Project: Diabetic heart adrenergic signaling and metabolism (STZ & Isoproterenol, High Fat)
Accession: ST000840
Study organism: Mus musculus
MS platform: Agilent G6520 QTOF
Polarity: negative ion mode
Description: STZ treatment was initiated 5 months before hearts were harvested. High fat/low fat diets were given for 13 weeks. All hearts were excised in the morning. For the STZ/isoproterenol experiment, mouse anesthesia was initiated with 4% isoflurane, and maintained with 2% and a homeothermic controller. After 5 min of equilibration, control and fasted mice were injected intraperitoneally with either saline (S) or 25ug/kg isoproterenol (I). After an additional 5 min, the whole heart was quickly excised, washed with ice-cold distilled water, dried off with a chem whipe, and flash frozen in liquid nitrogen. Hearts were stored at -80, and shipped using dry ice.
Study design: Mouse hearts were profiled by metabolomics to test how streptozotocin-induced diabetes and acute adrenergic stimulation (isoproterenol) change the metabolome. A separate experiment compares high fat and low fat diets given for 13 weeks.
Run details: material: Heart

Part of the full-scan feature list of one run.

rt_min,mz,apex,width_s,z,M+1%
1.27,444.115,9.3e2,14,-,-
1.27,380.957,6.6e2,39,-,-
1.30,176.886,1.3e3,40,-,-
1.30,326.020,6.8e2,9,-,-
1.32,984.953,7.2e2,8,-,-
1.34,265.012,8.9e2,27,-,-
1.34,160.831,8.4e2,59,-,-
1.34,230.971,7.0e2,36,-,-
1.35,195.893,9.4e2,13,-,-
1.35,134.964,9.1e2,11,-,-
1.35,212.069,8.6e2,63,-,-
1.35,234.909,7.0e2,41,-,-
1.37,288.897,8.7e2,9,-,-
1.39,259.907,7.9e2,64,-,-
1.39,430.958,7.7e2,96,-,-
1.40,174.943,9.3e2,11,-,-
1.40,233.911,7.4e2,26,-,-
1.40,227.188,6.5e2,29,-,-
1.42,174.048,1.2e3,78,-,-
1.44,280.969,7.4e2,36,-,-
1.47,291.075,7.4e2,11,-,-
1.49,937.967,8.8e2,89,-,-
1.49,286.083,7.2e2,14,-,-
1.52,829.247,6.8e2,22,-,-
1.54,265.132,8.9e2,11,-,-
1.55,369.223,6.4e2,45,-,-
1.59,407.136,8.3e2,31,-,-
1.59,260.902,7.4e2,12,-,-
1.60,230.903,8.0e2,88,-,-
1.60,195.894,7.7e2,38,-,-
1.62,276.915,6.9e2,6,-,-
1.62,157.112,6.6e2,40,-,-
1.64,327.010,1.0e3,19,-,-
1.64,380.954,6.5e2,4,-,-
1.69,393.267,6.5e2,54,-,-
1.70,176.971,1.0e3,131,-,-
1.70,330.903,9.8e2,62,-,-
1.70,316.864,9.6e2,86,-,-
1.72,274.038,1.0e3,22,-,-
1.72,202.042,9.1e2,46,-,-
1.74,291.082,8.1e2,7,-,-
1.74,318.131,7.4e2,12,-,-
1.75,600.209,1.1e3,129,-,-
1.75,345.068,1.1e3,10,-,-
1.75,223.017,1.0e3,15,-,-
1.77,239.047,1.1e3,9,-,-
1.77,223.014,1.1e3,11,-,-
1.77,265.130,8.5e2,20,-,-
1.79,257.909,1.2e3,91,-,-
1.79,444.111,9.8e2,48,-,-
1.80,938.954,1.0e3,190,-,-
1.80,198.943,1.0e3,79,-,-
1.80,519.087,7.9e2,13,-,-
1.80,102.968,7.3e2,9,-,-
1.82,302.912,6.7e2,32,-,-
1.84,195.797,1.2e3,13,-,-
1.84,165.030,8.5e2,13,-,-
1.84,212.071,7.8e2,20,-,-
1.85,272.087,8.9e2,54,-,-
1.87,330.955,7.4e2,11,-,-
1.88,176.889,1.0e3,28,-,-
1.88,312.888,8.1e2,8,-,-
1.90,212.067,8.2e2,9,-,-
1.93,120.029,9.2e2,45,-,-
1.95,991.913,1.2e3,86,1,25
1.95,711.910,1.2e3,21,-,-
1.95,262.992,1.0e3,22,-,-
1.95,1009.964,8.8e2,116,-,-
1.95,290.046,8.2e2,54,-,-
1.95,1161.945,6.6e2,17,-,-
1.97,984.955,1.0e3,101,-,-
1.97,327.015,1.0e3,14,-,-
1.97,613.871,7.7e2,36,-,-
1.98,171.126,7.6e2,32,-,-
1.98,163.828,7.4e2,27,-,-
1.98,265.133,6.9e2,16,-,-
1.98,334.126,6.8e2,7,-,-
2.00,195.896,6.7e2,9,-,-
2.02,134.964,6.9e2,4,-,-
2.02,638.177,6.6e2,21,-,-
2.03,422.208,9.1e2,10,-,-
2.03,265.013,8.4e2,26,-,-
2.03,132.862,7.8e2,12,-,-
2.03,280.969,6.9e2,27,-,-
2.05,288.894,9.0e2,13,-,-
2.05,318.132,7.7e2,23,-,-
2.05,291.082,7.1e2,10,-,-
2.07,233.910,7.3e2,74,-,-
2.08,388.116,6.5e2,9,-,-
2.12,195.800,7.7e2,8,-,-
2.12,407.140,7.6e2,20,-,-
2.13,209.055,9.9e2,57,-,-
2.13,466.108,8.1e2,18,-,-
2.15,329.270,1.2e3,95,-,-
2.17,261.039,6.6e2,10,-,-
2.18,193.043,1.2e3,97,-,-
2.18,212.067,8.0e2,11,-,-
2.20,176.890,7.9e2,6,-,-
2.25,230.975,8.0e2,47,-,-
2.25,138.933,7.5e2,7,-,-
2.27,180.980,7.4e2,46,-,-
2.28,227.188,7.1e2,13,-,-
2.28,466.105,6.9e2,11,-,-
2.30,288.893,7.4e2,21,-,-
2.30,256.222,7.2e2,30,-,-
2.32,276.031,6.5e2,10,-,-
2.33,248.033,8.5e2,31,-,-
2.33,259.907,7.2e2,13,-,-
2.35,272.868,1.1e3,105,-,-
2.37,202.042,9.4e2,34,-,-
2.37,209.059,8.2e2,15,-,-
2.38,160.831,6.5e2,49,-,-
2.40,265.011,1.1e3,34,-,-
2.42,188.927,8.7e2,83,-,-
2.43,212.069,1.2e3,37,-,-
2.43,134.963,7.3e2,21,-,-
2.48,198.945,9.6e2,43,-,-
2.48,280.968,7.7e2,26,-,-
2.48,339.015,7.2e2,25,-,-
2.53,519.088,9.5e2,63,-,-
2.53,253.001,6.5e2,18,-,-
2.55,261.041,8.7e2,35,-,-
2.56,173.946,8.4e2,90,-,-
2.56,407.137,8.0e2,20,-,-
2.56,829.249,6.9e2,34,-,-
2.56,330.956,6.4e2,37,-,-
2.58,380.955,7.9e2,71,-,-
2.61,430.955,7.6e2,14,-,-
2.63,330.903,9.9e2,122,-,-
2.63,336.880,9.8e2,186,-,-
2.65,152.930,7.7e2,41,-,-
2.65,241.201,6.5e2,27,-,-
2.66,312.891,9.8e2,75,1,32
2.66,272.088,7.9e2,33,-,-
2.66,230.971,6.6e2,34,-,-
2.68,265.134,7.0e2,25,-,-
2.70,286.088,7.2e2,22,-,-
2.71,234.986,9.1e2,63,-,-
2.71,171.127,7.3e2,29,-,-
2.71,329.077,6.9e2,32,-,-
2.73,600.214,6.6e2,10,-,-
2.75,262.991,1.0e3,33,-,-
2.76,326.016,6.4e2,19,-,-
2.78,174.941,8.6e2,39,-,-
2.78,98.945,6.4e2,15,-,-
2.81,407.138,7.8e2,15,-,-
2.83,422.208,9.8e2,98,-,-
2.83,230.902,6.7e2,20,-,-
2.85,256.221,6.9e2,32,-,-
2.85,170.820,6.7e2,7,-,-
2.86,290.045,7.1e2,25,-,-
2.86,280.967,6.6e2,7,-,-
2.88,180.979,6.9e2,23,-,-
2.88,253.005,6.5e2,24,-,-
2.90,274.035,1.1e3,8,-,-
2.90,937.966,8.2e2,132,-,-
2.90,265.132,7.2e2,58,-,-
2.90,316.859,6.5e2,8,-,-
2.91,345.073,1.2e3,101,-,-
2.93,334.125,6.5e2,30,-,-
2.95,290.043,7.8e2,25,-,-
2.95,227.189,7.6e2,43,-,-
2.95,134.961,7.3e2,23,-,-
2.96,262.994,1.0e3,20,-,-
2.96,280.971,6.5e2,27,-,-
3.00,318.128,6.6e2,31,-,-
3.00,156.940,6.6e2,17,-,-
3.01,291.081,8.1e2,9,-,-
3.03,234.987,7.5e2,9,-,-
3.05,176.885,8.8e2,7,-,-
3.05,209.052,6.7e2,7,-,-
3.06,230.904,7.4e2,10,-,-
3.08,209.056,7.2e2,9,-,-
3.11,261.045,6.5e2,21,-,-
3.13,877.909,7.1e2,36,-,-
3.14,171.123,6.4e2,12,-,-
3.16,316.864,8.2e2,54,-,-
3.18,196.892,9.1e2,122,-,-
3.18,407.133,7.6e2,7,-,-
3.18,984.954,7.3e2,12,-,-
3.18,638.181,7.0e2,62,-,-
3.18,314.888,6.6e2,37,-,-
3.19,195.893,9.1e2,81,-,-
3.19,965.962,8.2e2,174,-,-
3.21,120.028,9.1e2,31,-,-
3.21,330.957,6.7e2,10,-,-
3.23,248.032,7.3e2,12,-,-
3.23,188.929,6.6e2,24,-,-
3.26,272.867,1.1e3,57,-,-
3.26,327.007,1.0e3,8,-,-
3.29,176.889,9.4e2,11,-,-
3.29,230.972,7.6e2,38,-,-
3.29,312.895,6.7e2,7,-,-
3.33,230.901,8.7e2,21,-,-
3.34,195.896,9.2e2,22,-,-
3.36,444.113,8.9e2,33,-,-
3.39,339.020,6.6e2,16,-,-
3.41,265.011,8.7e2,49,-,-
3.43,152.929,7.8e2,49,-,-
3.43,291.082,7.7e2,25,-,-
